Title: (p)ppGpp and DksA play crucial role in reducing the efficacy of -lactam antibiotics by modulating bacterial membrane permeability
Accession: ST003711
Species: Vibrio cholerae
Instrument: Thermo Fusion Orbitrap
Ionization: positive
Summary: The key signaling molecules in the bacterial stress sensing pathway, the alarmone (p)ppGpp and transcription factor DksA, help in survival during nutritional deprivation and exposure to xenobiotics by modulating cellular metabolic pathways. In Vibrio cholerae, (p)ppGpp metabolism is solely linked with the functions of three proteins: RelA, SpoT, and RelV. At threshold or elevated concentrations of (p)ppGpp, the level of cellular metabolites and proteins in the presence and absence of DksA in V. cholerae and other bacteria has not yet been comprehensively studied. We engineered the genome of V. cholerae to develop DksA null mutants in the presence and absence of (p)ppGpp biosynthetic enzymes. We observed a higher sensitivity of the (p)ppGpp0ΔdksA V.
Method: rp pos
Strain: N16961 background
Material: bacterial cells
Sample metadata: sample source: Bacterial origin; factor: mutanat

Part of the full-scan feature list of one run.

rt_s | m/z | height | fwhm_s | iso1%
197 | 257.2111 | 4.1e3 | 12 | -
197 | 301.0587 | 4.0e3 | 14 | -
197 | 175.0966 | 3.6e3 | 27 | -
199 | 441.2978 | 1.3e4 | 124 | 40
199 | 151.1482 | 8.9e3 | 87 | -
199 | 149.1325 | 8.6e3 | 266 | -
199 | 126.0551 | 6.9e3 | 321 | -
199 | 115.0386 | 6.8e3 | 21 | -
199 | 116.1071 | 6.5e3 | 271 | -
199 | 165.1274 | 5.8e3 | 170 | -
199 | 143.9591 | 5.1e3 | 136 | -
201 | 130.9653 | 2.4e4 | 83 | -
201 | 108.0809 | 8.0e3 | 324 | -
201 | 373.0808 | 5.7e3 | 44 | -
201 | 83.0493 | 5.1e3 | 73 | -
201 | 136.1203 | 4.5e3 | 30 | -
201 | 160.0969 | 4.4e3 | 18 | -
203 | 169.0472 | 2.0e4 | 9 | -
203 | 129.0547 | 1.6e4 | 14 | -
203 | 157.0836 | 1.1e4 | 126 | -
203 | 178.9638 | 7.2e3 | 167 | -
203 | 520.1393 | 5.1e3 | 37 | -
203 | 278.2328 | 5.1e3 | 43 | -
203 | 241.2051 | 4.6e3 | 25 | -
203 | 113.0190 | 3.2e3 | 7 | -
205 | 148.9758 | 4.6e4 | 23 | -
205 | 217.2162 | 3.8e4 | 152 | -
205 | 165.0910 | 3.7e4 | 19 | -
205 | 234.1336 | 1.8e4 | 16 | -
205 | 255.1722 | 9.3e3 | 82 | -
205 | 141.0139 | 5.6e3 | 58 | -
205 | 115.0503 | 4.5e3 | 32 | -
205 | 280.0968 | 3.6e3 | 19 | -
206 | 306.0810 | 3.1e4 | 9 | -
206 | 183.1015 | 9.9e3 | 18 | -
206 | 151.0966 | 9.2e3 | 305 | -
206 | 153.0543 | 5.6e3 | 32 | -
208 | 233.1497 | 1.9e4 | 9 | -
208 | 259.0925 | 1.9e4 | 12 | -
208 | 251.1061 | 9.3e3 | 7 | -
208 | 391.1826 | 7.3e3 | 7 | -
208 | 267.2320 | 4.6e3 | 14 | -
208 | 223.0966 | 4.1e3 | 23 | -
208 | 163.0390 | 3.7e3 | 19 | -
208 | 617.1988 | 3.7e3 | 11 | -
210 | 141.0910 | 1.3e4 | 14 | -
210 | 143.0816 | 5.5e3 | 11 | -
210 | 278.1833 | 5.0e3 | 80 | -
210 | 143.0340 | 4.1e3 | 12 | -
210 | 227.1642 | 3.9e3 | 28 | -
210 | 207.1592 | 3.8e3 | 30 | -
212 | 239.1617 | 4.3e4 | 129 | -
212 | 265.2527 | 8.0e3 | 57 | -
212 | 203.1642 | 6.6e3 | 60 | -
212 | 276.1080 | 6.4e3 | 35 | -
212 | 107.9669 | 5.5e3 | 23 | -
212 | 431.0859 | 5.0e3 | 28 | -
212 | 104.0707 | 4.1e3 | 35 | -
212 | 104.0788 | 3.9e3 | 19 | -
213 | 248.9674 | 9.0e3 | 74 | -
213 | 310.2071 | 7.8e3 | 89 | -
213 | 302.1720 | 6.6e3 | 41 | -
213 | 348.1595 | 5.2e3 | 32 | -
213 | 173.0794 | 4.2e3 | 32 | -
213 | 81.0449 | 4.1e3 | 9 | -
215 | 333.1853 | 1.6e4 | 172 | -
215 | 115.0389 | 7.3e3 | 35 | -
215 | 159.1016 | 6.6e3 | 177 | -
215 | 139.1393 | 5.8e3 | 27 | -
215 | 93.0128 | 5.2e3 | 96 | -
215 | 88.0394 | 3.3e3 | 25 | -
217 | 307.1905 | 6.2e3 | 115 | -
217 | 165.1638 | 5.8e3 | 174 | -
217 | 120.0198 | 5.7e3 | 39 | -
217 | 666.2829 | 5.6e3 | 7 | -
217 | 226.1591 | 5.5e3 | 23 | -
217 | 164.9783 | 5.4e3 | 21 | -
217 | 193.1216 | 5.4e3 | 27 | -
217 | 80.9480 | 5.3e3 | 21 | -
217 | 394.3471 | 4.4e3 | 28 | -
217 | 95.0493 | 3.7e3 | 11 | -
217 | 112.0839 | 3.6e3 | 21 | -
217 | 245.9489 | 3.1e3 | 9 | -
219 | 680.1101 | 2.4e4 | 32 | 31
219 | 237.2213 | 1.3e4 | 441 | -
219 | 702.0923 | 1.0e4 | 25 | -
219 | 161.9696 | 6.3e3 | 131 | -
219 | 222.1125 | 5.2e3 | 14 | -
219 | 173.0288 | 4.1e3 | 16 | -
219 | 187.1693 | 4.1e3 | 21 | -
219 | 142.1308 | 3.2e3 | 12 | -
220 | 234.0972 | 3.3e4 | 30 | -
220 | 535.1884 | 2.4e4 | 7 | -
220 | 453.2144 | 2.1e4 | 7 | -
220 | 314.0917 | 9.1e3 | 7 | -
220 | 304.1504 | 9.0e3 | 7 | -
220 | 225.1962 | 5.8e3 | 96 | -
220 | 241.9541 | 5.6e3 | 35 | -
220 | 191.1794 | 3.9e3 | 12 | -
220 | 306.2430 | 3.4e3 | 12 | -
220 | 253.1800 | 3.3e3 | 21 | -
222 | 165.0910 | 3.3e4 | 18 | -
222 | 279.0647 | 1.5e4 | 7 | -
222 | 203.0163 | 5.4e3 | 28 | -
222 | 203.1430 | 4.1e3 | 14 | -
222 | 724.0740 | 3.3e3 | 18 | -
224 | 129.0547 | 4.3e4 | 9 | -
224 | 256.0792 | 6.1e3 | 27 | -
224 | 237.1851 | 5.2e3 | 28 | -
224 | 74.0683 | 4.9e3 | 46 | -
226 | 148.9758 | 3.7e4 | 46 | -
226 | 346.0549 | 1.6e4 | 21 | -
226 | 378.0810 | 1.5e4 | 7 | -
226 | 141.0910 | 1.3e4 | 12 | -
226 | 318.1660 | 1.1e4 | 7 | -
226 | 193.1224 | 5.2e3 | 12 | -
226 | 201.1122 | 4.9e3 | 94 | -
226 | 464.1307 | 4.8e3 | 19 | -
226 | 285.2425 | 4.7e3 | 35 | -
226 | 205.9877 | 4.3e3 | 39 | -
228 | 389.2031 | 3.7e4 | 7 | -
228 | 120.9809 | 1.6e4 | 9 | -
228 | 140.0319 | 1.0e4 | 34 | -
228 | 276.1555 | 9.0e3 | 9 | -
228 | 255.1955 | 5.7e3 | 44 | -
228 | 174.1278 | 5.0e3 | 57 | -
228 | 392.2877 | 4.5e3 | 11 | -
229 | 526.6410 | 5.0e4 | 7 | 39
229 | 198.9849 | 2.2e4 | 74 | -
229 | 184.0583 | 1.0e4 | 27 | -
229 | 323.0987 | 1.0e4 | 11 | -
229 | 135.0315 | 5.2e3 | 12 | -
231 | 691.1021 | 7.4e3 | 34 | -
231 | 141.0659 | 4.4e3 | 46 | -
233 | 353.0405 | 5.0e4 | 7 | -
233 | 430.1570 | 4.4e4 | 9 | 20
233 | 489.2304 | 4.2e4 | 5 | -
233 | 369.0129 | 4.1e4 | 7 | -
233 | 385.0572 | 3.4e4 | 7 | -
233 | 314.1458 | 2.8e4 | 7 | -
233 | 551.3053 | 1.9e4 | 7 | -
233 | 356.1565 | 1.6e4 | 7 | -
233 | 402.1620 | 1.5e4 | 7 | -
233 | 337.0630 | 1.3e4 | 7 | -
233 | 405.1247 | 1.0e4 | 202 | -
233 | 131.0704 | 8.4e3 | 71 | -
233 | 81.0449 | 7.6e3 | 19 | -
233 | 425.1645 | 6.4e3 | 7 | -
233 | 430.0886 | 6.3e3 | 30 | -
235 | 400.0314 | 3.8e4 | 7 | -
235 | 565.3208 | 2.7e4 | 7 | -
235 | 563.6482 | 2.0e4 | 7 | -
235 | 417.0835 | 1.1e4 | 7 | -
235 | 576.1281 | 5.3e3 | 7 | -
235 | 636.1326 | 5.0e3 | 7 | -
236 | 290.1709 | 3.1e4 | 7 | -
236 | 368.0513 | 1.4e4 | 9 | -
236 | 120.9806 | 1.0e4 | 11 | -
236 | 308.0472 | 6.8e3 | 9 | -
238 | 322.0549 | 1.1e4 | 12 | -
238 | 141.0908 | 1.1e4 | 11 | -
238 | 595.1707 | 8.9e3 | 7 | -
238 | 163.1482 | 6.2e3 | 198 | -
238 | 438.1178 | 6.0e3 | 11 | -
238 | 449.1216 | 5.3e3 | 50 | -
240 | 165.0910 | 3.0e4 | 60 | -
240 | 378.0811 | 1.8e4 | 7 | -
240 | 320.1817 | 1.3e4 | 11 | -
240 | 347.1927 | 7.3e3 | 12 | -
240 | 299.1264 | 5.6e3 | 23 | -
242 | 260.1605 | 1.6e4 | 9 | -
242 | 880.1897 | 1.3e4 | 11 | -
242 | 276.1191 | 1.1e4 | 12 | -
242 | 605.6757 | 8.3e3 | 12 | -
242 | 169.0859 | 6.4e3 | 21 | -
243 | 120.9808 | 1.5e4 | 16 | -
243 | 209.1900 | 9.5e3 | 351 | -
243 | 171.1744 | 8.0e3 | 80 | -
243 | 328.1504 | 7.8e3 | 9 | -
243 | 223.1693 | 6.3e3 | 202 | -
243 | 241.9540 | 5.9e3 | 18 | -
245 | 173.0785 | 1.8e4 | 11 | -
245 | 100.1122 | 7.5e3 | 27 | -
245 | 306.2428 | 4.6e3 | 12 | -
245 | 211.1329 | 4.4e3 | 21 | -
245 | 123.0441 | 4.2e3 | 14 | -
247 | 468.1014 | 1.9e4 | 9 | -
247 | 317.1821 | 1.3e4 | 14 | -
247 | 361.1719 | 1.0e4 | 11 | -
247 | 72.0445 | 9.4e3 | 371 | -
247 | 136.1050 | 4.7e3 | 18 | -
247 | 151.9746 | 4.5e3 | 48 | -
247 | 176.9845 | 4.1e3 | 20 | -
249 | 333.1853 | 2.4e4 | 149 | -
249 | 127.0503 | 2.1e4 | 5 | -
249 | 195.1231 | 1.7e4 | 11 | -
249 | 183.1015 | 1.2e4 | 18 | -
249 | 198.0373 | 7.7e3 | 16 | -
249 | 227.9383 | 6.8e3 | 23 | -
249 | 281.0513 | 6.3e3 | 66 | -
